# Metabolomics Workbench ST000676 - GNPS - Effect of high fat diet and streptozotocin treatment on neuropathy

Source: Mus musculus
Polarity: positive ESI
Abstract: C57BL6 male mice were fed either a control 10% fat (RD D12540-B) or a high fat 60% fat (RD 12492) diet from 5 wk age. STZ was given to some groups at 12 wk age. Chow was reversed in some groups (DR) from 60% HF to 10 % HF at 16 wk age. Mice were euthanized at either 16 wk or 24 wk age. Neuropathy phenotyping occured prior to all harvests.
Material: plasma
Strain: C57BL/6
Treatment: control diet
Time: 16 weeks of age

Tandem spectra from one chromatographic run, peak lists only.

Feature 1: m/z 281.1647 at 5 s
dominant (50-100%): 151.0258 / 150.0246 / 149.0209. major (15-50%): 207.0887. minor (4-15%): 206.0874 / 121.0265. trace (0-4%): 205.0827 / 122.0307.

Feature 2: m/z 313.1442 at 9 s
dominant (50-100%): 149.0226 / 313.1475 / 91.0547. major (15-50%): 205.0848. minor (4-15%): 239.0713 / 271.9357 / 296.1908.

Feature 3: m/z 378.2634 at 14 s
dominant (50-100%): 378.2595 / 100.1112. minor (4-15%): 343.2233 / 256.9643 / 279.0905 / 83.0838 / 361.2237 / 214.9476 / 361.3022. trace (0-4%): 255.9793 / 257.9677.

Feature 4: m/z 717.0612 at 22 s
dominant (50-100%): 503.0451 / 501.0469 / 340.0431 / 448.0446 / 717.0512 / 342.0404 / 450.0416 / 395.0423. major (15-50%): 446.0483 / 393.0458 / 609.0485 / 338.0456 / 611.0466 / 556.0458 / 287.0395 / 499.0510 / 505.0408 / 664.0483.

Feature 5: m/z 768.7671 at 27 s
dominant (50-100%): 768.7782. major (15-50%): 292.8789 / 572.8319 / 294.8780 / 588.8011 / 490.8321 / 671.0286 / 425.1443 / 670.8007 / 709.0115 / 316.9237 / 708.8912 / 474.8570 / 422.9333 / 572.8714 / 670.8209 / 670.8589 / 670.7763.

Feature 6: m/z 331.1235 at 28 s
dominant (50-100%): 271.1037 / 104.9926 / 331.1250. minor (4-15%): 166.9499. trace (0-4%): 287.0568.

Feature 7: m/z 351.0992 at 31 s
dominant (50-100%): 351.1025. major (15-50%): 124.9216. minor (4-15%): 112.8957 / 269.1261 / 314.9705 / 291.0889. trace (0-4%): 122.9234 / 291.1202 / 186.9892 / 96.9198 / 253.1127 / 289.0697 / 252.9176 / 80.9535 / 268.0517 / 217.0341 / 217.0971 / 122.9615.

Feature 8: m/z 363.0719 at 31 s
dominant (50-100%): 136.9399. major (15-50%): 303.0513 / 363.0699. minor (4-15%): 346.0154. trace (0-4%): 302.0236.

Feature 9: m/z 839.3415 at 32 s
dominant (50-100%): 453.1670 / 425.1359. minor (4-15%): 839.3404.

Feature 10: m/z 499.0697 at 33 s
dominant (50-100%): 425.1346. major (15-50%): 499.0705. minor (4-15%): 112.8953 / 366.0171 / 273.1442. trace (0-4%): 273.0657.

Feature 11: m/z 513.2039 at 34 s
dominant (50-100%): 453.1677. major (15-50%): 455.1699 / 287.0770 / 437.1946. minor (4-15%): 287.1582. trace (0-4%): 99.0932.

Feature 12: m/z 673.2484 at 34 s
dominant (50-100%): 425.1378 / 453.1694. major (15-50%): 437.1931. minor (4-15%): 259.2034 / 409.1681 / 447.1606 / 447.1860 / 641.2659 / 432.2400 / 409.1509 / 455.1829. trace (0-4%): 427.1450 / 454.1704 / 416.2129.

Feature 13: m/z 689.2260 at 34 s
dominant (50-100%): 425.1367. major (15-50%): 453.1673 / 437.1950 / 689.2237 / 409.1635. minor (4-15%): 243.0583 / 657.2731 / 411.1766 / 627.0241 / 454.1721 / 463.1584 / 439.2068. trace (0-4%): 416.2186 / 410.1652 / 426.1348 / 410.1866.

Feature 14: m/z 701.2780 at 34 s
dominant (50-100%): 453.1673. major (15-50%): 701.2795 / 437.1942. minor (4-15%): 455.1680.

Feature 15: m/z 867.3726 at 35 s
dominant (50-100%): 453.1663. minor (4-15%): 867.3708 / 454.3954 / 454.8830 / 454.7233 / 454.0566 / 451.7297.

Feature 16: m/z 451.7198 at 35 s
dominant (50-100%): 435.1653 / 229.0020 / 319.2534 / 434.1479 / 354.0982 / 165.0273. major (15-50%): 239.1491 / 225.0517 / 183.0444 / 399.2819. minor (4-15%): 89.0599.

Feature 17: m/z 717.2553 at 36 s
dominant (50-100%): 453.1660. major (15-50%): 437.1913 / 717.2542. minor (4-15%): 438.1950 / 439.2025.

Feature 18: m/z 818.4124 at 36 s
dominant (50-100%): 415.2123 / 432.2386. major (15-50%): 818.4125 / 387.1803 / 404.2071. minor (4-15%): 119.0858 / 281.1378.

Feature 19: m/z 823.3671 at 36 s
dominant (50-100%): 437.1941. major (15-50%): 823.3657 / 409.1622.

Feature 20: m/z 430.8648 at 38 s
dominant (50-100%): 133.0652 / 297.1333. minor (4-15%): 279.1229 / 414.2065 / 119.0843 / 120.0893 / 413.1987 / 279.1350 / 280.1327 / 415.2039. trace (0-4%): 151.0753 / 296.2068.

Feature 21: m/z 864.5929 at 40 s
dominant (50-100%): 453.1701 / 416.2190. major (15-50%): 432.2406 / 415.2077 / 450.2481 / 417.2216 / 433.2362 / 433.2598 / 432.2035 / 451.1668 / 437.1928. minor (4-15%): 433.1853 / 805.0368 / 119.0901 / 450.2140 / 449.2472 / 415.2325 / 478.1654.

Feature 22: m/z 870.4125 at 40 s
dominant (50-100%): 455.1690 / 456.1711. major (15-50%): 454.1717 / 453.1677.

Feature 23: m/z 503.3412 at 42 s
dominant (50-100%): 88.1133. major (15-50%): 89.1166. minor (4-15%): 415.2109 / 416.2185. trace (0-4%): 88.0765.

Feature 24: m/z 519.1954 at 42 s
dominant (50-100%): 437.1945. major (15-50%): 519.1972. minor (4-15%): 459.1757.

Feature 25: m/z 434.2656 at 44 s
dominant (50-100%): 417.2178 / 119.0858. major (15-50%): 120.0891 / 135.0804 / 136.0837. minor (4-15%): 283.1440 / 121.0924 / 282.1399 / 137.0864 / 416.2146. trace (0-4%): 107.0855 / 281.1383 / 399.2076.

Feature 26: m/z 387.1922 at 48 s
dominant (50-100%): 387.1947 / 331.1306. major (15-50%): 370.1850 / 175.0148 / 314.1229. minor (4-15%): 275.0678 / 313.1203 / 231.0782. trace (0-4%): 83.0499.

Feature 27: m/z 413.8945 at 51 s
dominant (50-100%): 397.2015 / 119.0854. major (15-50%): 263.1271 / 135.0794. minor (4-15%): 133.0643 / 107.0853 / 247.1323 / 207.1015. trace (0-4%): 129.0538 / 199.1131 / 217.1218.

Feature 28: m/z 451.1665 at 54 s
dominant (50-100%): 451.1624. major (15-50%): 395.1017. minor (4-15%): 331.1301 / 387.1930 / 434.1812 / 377.0926 / 433.1549 / 175.0149. trace (0-4%): 165.0297 / 119.0846 / 321.0278 / 275.0682 / 339.0420 / 231.0804 / 147.0219 / 313.1184 / 120.0889 / 117.0094.

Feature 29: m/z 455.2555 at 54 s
dominant (50-100%): 455.2516. major (15-50%): 59.0631. trace (0-4%): 453.7164.

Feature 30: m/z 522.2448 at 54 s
dominant (50-100%): 449.1491. major (15-50%): 393.0862 / 522.2445 / 505.2219. minor (4-15%): 337.0241 / 385.1634 / 260.9903. trace (0-4%): 105.0706.

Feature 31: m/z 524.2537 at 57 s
dominant (50-100%): 451.1645. major (15-50%): 395.1020 / 524.2530. minor (4-15%): 331.1308 / 507.2227 / 387.1909 / 433.1526 / 377.0912.

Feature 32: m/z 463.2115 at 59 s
dominant (50-100%): 463.2121. minor (4-15%): 381.1068 / 59.0626 / 422.1742. trace (0-4%): 422.1904 / 446.2375 / 365.1381 / 227.0201 / 365.1268 / 149.0193 / 298.9608 / 418.2154 / 403.1880 / 445.3327 / 421.1748 / 419.2594 / 403.2179 / 204.9147.

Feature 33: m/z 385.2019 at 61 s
dominant (50-100%): 133.0643 / 251.1305. minor (4-15%): 59.0652 / 235.1342 / 368.3856 / 367.2111 / 303.1511 / 367.1902 / 317.1135 / 101.0585. trace (0-4%): 368.2041 / 350.2822.

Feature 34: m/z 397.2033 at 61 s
dominant (50-100%): 397.2008 / 119.0849. major (15-50%): 263.1261. minor (4-15%): 337.2047 / 135.0803. trace (0-4%): 133.0637 / 59.0644 / 337.1801 / 380.2995 / 111.0438 / 277.1502 / 107.0860 / 129.0542.

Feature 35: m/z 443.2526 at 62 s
dominant (50-100%): 443.2564. major (15-50%): 59.0626. minor (4-15%): 264.1250 / 263.1364. trace (0-4%): 119.0842 / 399.1601 / 147.1159 / 301.1344 / 426.2916 / 398.2146 / 129.0517 / 398.1907 / 135.0823 / 361.2057 / 328.2925 / 301.1517 / 120.0875 / 101.1070.

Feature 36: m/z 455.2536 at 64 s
dominant (50-100%): 455.2539. major (15-50%): 59.0627. trace (0-4%): 263.1264 / 397.1987.

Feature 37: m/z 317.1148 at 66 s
dominant (50-100%): 317.1161. major (15-50%): 282.2504 / 300.2612. minor (4-15%): 264.2396 / 256.9640 / 246.2320. trace (0-4%): 254.2536 / 299.2530 / 281.2470 / 141.1277 / 194.1590 / 59.0618 / 71.0887 / 152.1123 / 81.0731.

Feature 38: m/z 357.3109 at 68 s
dominant (50-100%): 59.0626 / 340.1759 / 357.3063 / 284.1136. major (15-50%): 341.0910 / 228.0509 / 256.9591 / 283.1084 / 322.2406 / 256.9698 / 198.1271. minor (4-15%): 100.1156 / 322.2636 / 189.1205 / 297.2085 / 130.0744 / 227.0517 / 339.3056.

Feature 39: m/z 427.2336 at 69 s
dominant (50-100%): 427.2364. major (15-50%): 59.0626. minor (4-15%): 324.3170 / 383.1864 / 344.9921 / 119.0849. trace (0-4%): 410.2166 / 366.9734 / 262.9827 / 88.1146 / 104.9901 / 133.0656 / 344.9606.

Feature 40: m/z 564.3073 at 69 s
dominant (50-100%): 564.3032. major (15-50%): 505.2269. minor (4-15%): 461.1989 / 503.1833 / 547.2626. trace (0-4%): 521.1917 / 104.1061 / 547.2821 / 520.3471 / 133.0621 / 146.9822 / 506.3318 / 381.2306 / 413.1924 / 520.3162 / 413.2106 / 269.2190 / 279.1173.

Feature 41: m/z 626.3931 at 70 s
dominant (50-100%): 568.3393. major (15-50%): 626.3933. minor (4-15%): 184.0729 / 550.3281.

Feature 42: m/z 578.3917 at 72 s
dominant (50-100%): 520.3395. major (15-50%): 184.0729 / 578.3922. minor (4-15%): 502.3304. trace (0-4%): 566.3203.

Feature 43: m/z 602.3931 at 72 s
dominant (50-100%): 544.3397. major (15-50%): 602.3935. minor (4-15%): 184.0728 / 526.3283.

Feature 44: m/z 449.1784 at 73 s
dominant (50-100%): 243.0175 / 417.1581. major (15-50%): 117.0102 / 147.0206 / 361.0962. minor (4-15%): 83.0507 / 213.0073 / 179.0433 / 147.1187 / 211.0445 / 165.0308 / 215.0917 / 371.2001 / 159.0203 / 149.0372 / 387.1452 / 210.9935 / 331.0948.

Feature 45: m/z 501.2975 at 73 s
dominant (50-100%): 501.2947. minor (4-15%): 59.0632 / 419.1797 / 360.2567 / 442.2560 / 484.3628. trace (0-4%): 484.3466 / 104.9909 / 174.1305 / 98.0965 / 256.2580.

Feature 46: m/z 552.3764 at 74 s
dominant (50-100%): 494.3250. major (15-50%): 552.3748. minor (4-15%): 184.0739 / 476.3149.

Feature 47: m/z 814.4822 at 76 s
dominant (50-100%): 542.3211 / 566.3250 / 814.4758. major (15-50%): 543.3255 / 567.3277 / 544.3406 / 520.3353 / 483.2489 / 590.3182 / 507.2535. minor (4-15%): 184.0734 / 104.1073 / 568.3562 / 531.2487 / 568.3362 / 520.3672 / 516.3068 / 651.2231.

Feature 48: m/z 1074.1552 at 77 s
dominant (50-100%): 1074.1509. major (15-50%): 1061.6526 / 542.3226 / 1063.6650 / 1062.6635 / 520.3419. minor (4-15%): 544.3343 / 1039.6613 / 566.3230 / 543.3295 / 1061.6021. trace (0-4%): 521.3441 / 1062.6177 / 566.3040 / 567.3166 / 483.2451 / 568.3386 / 545.3456.

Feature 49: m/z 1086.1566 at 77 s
dominant (50-100%): 1086.1431 / 542.3183. major (15-50%): 566.3219 / 543.3222 / 567.3251 / 1062.6638 / 1061.6486. minor (4-15%): 507.2487 / 520.3362 / 483.2441 / 1063.6621 / 568.3382 / 544.3391 / 590.3217 / 508.2511 / 1039.6830 / 484.2550 / 1063.6967.

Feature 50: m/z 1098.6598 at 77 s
dominant (50-100%): 1098.6560. major (15-50%): 1040.6757 / 1087.6721. minor (4-15%): 1085.6577 / 1086.6643 / 1063.6688 / 566.3217 / 568.3365 / 544.3395 / 520.3416. trace (0-4%): 542.3236 / 590.3196 / 1088.6808 / 567.3218 / 543.3228 / 1039.6890 / 1061.6500 / 545.3420.

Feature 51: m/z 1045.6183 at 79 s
dominant (50-100%): 1045.6295 / 520.3410 / 544.3411. minor (4-15%): 568.3384.

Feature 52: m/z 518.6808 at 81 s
dominant (50-100%): 459.2519. major (15-50%): 313.2751 / 184.0705 / 146.9833. minor (4-15%): 455.1847 / 500.3131 / 502.3330 / 86.0977 / 451.1551 / 415.2217 / 501.3171 / 104.1043 / 501.2770 / 319.1981. trace (0-4%): 483.2484 / 240.1006.

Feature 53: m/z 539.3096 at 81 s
dominant (50-100%): 539.3141. minor (4-15%): 502.3300 / 104.1075 / 455.1856 / 509.7777 / 319.1929. trace (0-4%): 337.2703 / 520.3500 / 236.9841 / 502.2441 / 502.2686 / 443.1873 / 181.0285 / 499.2322 / 521.4189 / 503.3303 / 537.6046 / 86.0947.

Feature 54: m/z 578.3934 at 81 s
dominant (50-100%): 520.3395. minor (4-15%): 578.3918 / 184.0731 / 502.3301.

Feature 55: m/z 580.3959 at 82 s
dominant (50-100%): 522.3441. major (15-50%): 580.3969. minor (4-15%): 521.3414 / 550.3085 / 184.0730 / 504.3386. trace (0-4%): 301.1433 / 104.1075.

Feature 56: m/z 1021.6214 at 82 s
dominant (50-100%): 520.3400 / 1021.6265. major (15-50%): 544.3394. minor (4-15%): 496.3398.

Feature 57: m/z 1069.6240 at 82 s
dominant (50-100%): 1069.6344 / 544.3396. minor (4-15%): 568.3379. trace (0-4%): 543.3236 / 542.3192.

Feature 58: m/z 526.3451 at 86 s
dominant (50-100%): 385.2733 / 508.2816. minor (4-15%): 467.2764 / 354.2799 / 311.2377. trace (0-4%): 62.0625 / 465.2400.

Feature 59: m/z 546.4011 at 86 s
dominant (50-100%): 184.0726. major (15-50%): 528.3443. minor (4-15%): 104.1070 / 124.9990. trace (0-4%): 185.0763.

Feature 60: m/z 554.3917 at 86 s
dominant (50-100%): 496.3398. major (15-50%): 184.0727 / 554.3912. minor (4-15%): 413.2689 / 542.3232. trace (0-4%): 478.3266.
